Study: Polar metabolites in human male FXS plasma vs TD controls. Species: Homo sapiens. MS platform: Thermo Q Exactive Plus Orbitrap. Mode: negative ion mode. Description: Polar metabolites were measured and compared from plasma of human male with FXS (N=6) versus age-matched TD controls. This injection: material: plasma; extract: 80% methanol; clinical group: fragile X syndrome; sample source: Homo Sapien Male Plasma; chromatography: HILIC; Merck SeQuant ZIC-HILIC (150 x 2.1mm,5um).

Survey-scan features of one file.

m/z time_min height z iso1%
99.044 8.85 9.7e4 - -
196.070 8.85 8.3e4 - -
325.184 8.85 7.9e5 1 25
240.000 8.85 1.7e5 - -
300.005 8.85 6.8e4 - -
136.043 8.87 6.5e5 - -
88.039 8.87 6.4e5 - -
224.023 8.87 4.2e5 - -
339.200 8.87 3.5e5 1 19
133.051 8.87 3.5e5 - -
137.939 8.87 1.8e5 - -
171.006 8.87 1.4e5 - -
124.006 8.87 1.1e5 - -
91.049 8.87 1.0e5 - -
137.023 8.87 8.2e4 - -
148.062 8.87 7.9e4 - -
137.986 8.87 6.9e4 - -
342.000 8.89 4.1e5 1 9
347.003 8.89 1.6e5 - -
195.050 8.89 1.5e5 - -
209.934 8.89 1.3e5 - -
82.945 8.89 9.9e4 - -
161.082 8.89 9.2e4 - -
388.892 8.89 8.2e4 - -
170.081 8.89 6.4e4 - -
348.054 8.90 1.0e5 - -
485.134 8.90 9.2e4 1 26
236.105 8.90 6.3e4 - -
210.931 8.92 4.7e5 - -
112.039 8.92 4.2e5 - -
348.001 8.92 3.3e5 - -
110.975 8.92 1.7e5 - -
190.017 8.92 1.6e5 - -
336.898 8.92 1.4e5 - -
116.024 8.92 1.3e5 - -
174.066 8.92 9.9e4 - -
203.093 8.92 9.1e4 - -
211.073 8.92 8.3e4 - -
319.078 8.92 7.9e4 - -
158.035 8.92 7.6e4 - -
484.880 8.92 2.7e5 - -
353.060 8.92 2.6e5 1 12
80.964 8.94 5.3e5 - -
77.968 8.94 5.2e5 - -
135.030 8.94 1.1e5 - -
167.020 8.94 1.1e5 - -
94.991 8.94 1.1e5 - -
396.865 8.94 8.3e4 1 38
95.012 8.94 6.9e4 - -
94.970 8.94 6.7e4 - -
172.949 8.97 1.1e5 - -
94.986 8.97 7.4e4 - -
352.858 8.97 6.4e4 - -
499.150 8.97 8.7e4 - -
485.880 8.97 7.7e4 - -
166.014 8.99 4.7e5 - -
154.061 8.99 2.4e5 - -
474.843 8.99 8.4e4 1 35
287.912 8.99 8.2e4 - -
139.039 8.99 7.2e4 - -
156.951 8.99 6.5e4 - -
91.029 9.01 6.3e5 - -
75.007 9.01 6.0e5 - -
93.033 9.01 5.4e5 - -
122.024 9.01 4.6e5 - -
78.965 9.01 4.3e5 - -
135.030 9.01 1.4e5 - -
175.017 9.01 1.3e5 - -
94.003 9.01 1.3e5 - -
200.057 9.01 1.2e5 - -
164.046 9.01 1.1e5 - -
120.019 9.01 1.1e5 - -
138.030 9.01 1.0e5 - -
166.061 9.01 9.4e4 - -
108.055 9.01 9.4e4 - -
146.054 9.01 9.2e4 - -
132.019 9.01 8.7e4 - -
175.024 9.01 8.3e4 - -
205.072 9.01 8.2e4 - -
178.061 9.01 7.9e4 - -
135.019 9.01 7.4e4 - -
170.081 9.01 6.8e4 - -
133.051 9.04 4.2e5 - -
130.086 9.04 4.0e5 - -
94.976 9.04 2.2e5 - -
74.992 9.04 1.9e5 - -
190.073 9.04 1.6e5 - -
94.991 9.04 1.4e5 - -
133.059 9.04 9.7e4 - -
119.060 9.04 9.3e4 - -
203.067 9.04 8.5e4 - -
213.089 9.06 1.4e5 - -
103.998 9.06 1.0e5 - -
296.086 9.06 6.5e4 - -
185.056 9.06 6.5e4 - -
172.969 9.11 6.7e4 - -
75.007 9.14 6.4e5 - -
133.051 9.14 4.5e5 - -
165.039 9.14 3.8e5 - -
94.976 9.14 2.0e5 - -
135.030 9.14 1.5e5 - -
318.020 9.14 1.1e5 - -
183.067 9.14 1.1e5 - -
134.959 9.14 9.8e4 - -
99.044 9.14 9.3e4 - -
148.014 9.14 9.1e4 - -
100.003 9.14 6.6e4 - -
83.012 9.16 3.6e5 - -
188.985 9.16 7.5e4 - -
136.039 9.16 7.5e4 - -
364.985 9.16 6.7e4 - -
390.982 9.16 9.1e4 - -
209.030 9.18 7.5e5 - -
94.976 9.18 2.1e5 - -
94.976 9.18 2.1e5 - -
94.991 9.18 1.1e5 - -
284.974 9.18 9.7e4 - -
460.973 9.18 9.0e4 1 16
99.007 9.21 7.0e5 - -
136.050 9.21 4.5e5 - -
133.051 9.21 3.9e5 - -
71.012 9.21 3.9e5 - -
116.034 9.21 2.5e5 - -
94.950 9.21 8.7e4 - -
211.073 9.21 8.7e4 - -
130.997 9.21 8.0e4 - -
199.061 9.21 7.3e4 - -
442.963 9.21 2.3e5 1 20
91.029 9.23 6.8e5 - -
121.040 9.23 5.9e5 - -
131.035 9.23 4.2e5 - -
173.046 9.23 2.0e5 - -
190.073 9.23 1.8e5 - -
116.024 9.23 1.6e5 - -
135.030 9.23 1.6e5 - -
146.071 9.23 1.4e5 - -
88.011 9.23 1.3e5 - -
201.077 9.23 1.3e5 - -
210.078 9.23 1.3e5 - -
152.045 9.23 1.2e5 - -
188.057 9.23 1.2e5 - -
134.071 9.23 1.1e5 - -
139.050 9.23 1.1e5 - -
298.024 9.23 1.0e5 1 8
164.082 9.23 9.3e4 - -
148.062 9.23 8.2e4 - -
204.088 9.23 7.2e4 - -
169.051 9.23 7.1e4 - -
210.033 9.23 6.4e4 - -
520.940 9.26 1.4e5 1 27
151.983 9.26 1.4e5 - -
173.008 9.26 1.0e5 - -
158.071 9.26 7.5e4 - -
118.003 9.26 6.3e4 - -
77.968 9.28 5.2e5 - -
260.999 9.28 3.3e5 1 6
200.094 9.28 9.9e4 - -
248.041 9.28 7.1e4 - -
120.011 9.30 4.9e5 - -
190.035 9.30 2.1e5 - -
247.031 9.30 1.3e5 - -
158.126 9.30 7.3e4 - -
166.050 9.30 6.3e4 - -
78.965 9.33 4.1e5 - -
103.998 9.33 8.2e4 - -
233.078 9.33 7.5e4 - -
227.982 9.33 9.7e4 - -
120.065 9.35 3.2e5 - -
261.029 9.35 2.5e5 1 8
172.964 9.35 8.3e4 - -
172.950 9.38 1.1e5 - -
126.018 9.38 7.2e4 - -
259.013 9.38 6.3e4 - -
74.992 9.40 2.0e5 - -
167.001 9.40 8.8e4 - -
164.071 9.40 7.3e4 - -
278.052 9.40 6.6e4 - -
95.012 9.40 6.4e4 - -
113.023 9.42 7.1e5 - -
133.051 9.42 5.5e5 - -
201.077 9.42 1.7e5 - -
94.991 9.42 1.3e5 - -
200.057 9.42 1.2e5 - -
169.051 9.42 1.0e5 - -
203.057 9.42 9.4e4 - -
162.030 9.42 9.3e4 - -
204.088 9.42 8.9e4 - -
205.072 9.42 7.9e4 - -
180.077 9.42 7.6e4 - -
135.019 9.42 7.1e4 - -
165.077 9.42 7.1e4 - -
217.072 9.42 6.7e4 - -
215.093 9.42 6.3e4 - -
135.030 9.45 1.7e5 - -
134.972 9.45 1.3e5 - -
183.067 9.45 1.2e5 - -
212.094 9.45 1.1e5 - -
199.062 9.45 8.7e4 - -
313.931 9.45 8.0e4 - -
144.066 9.45 7.2e4 - -
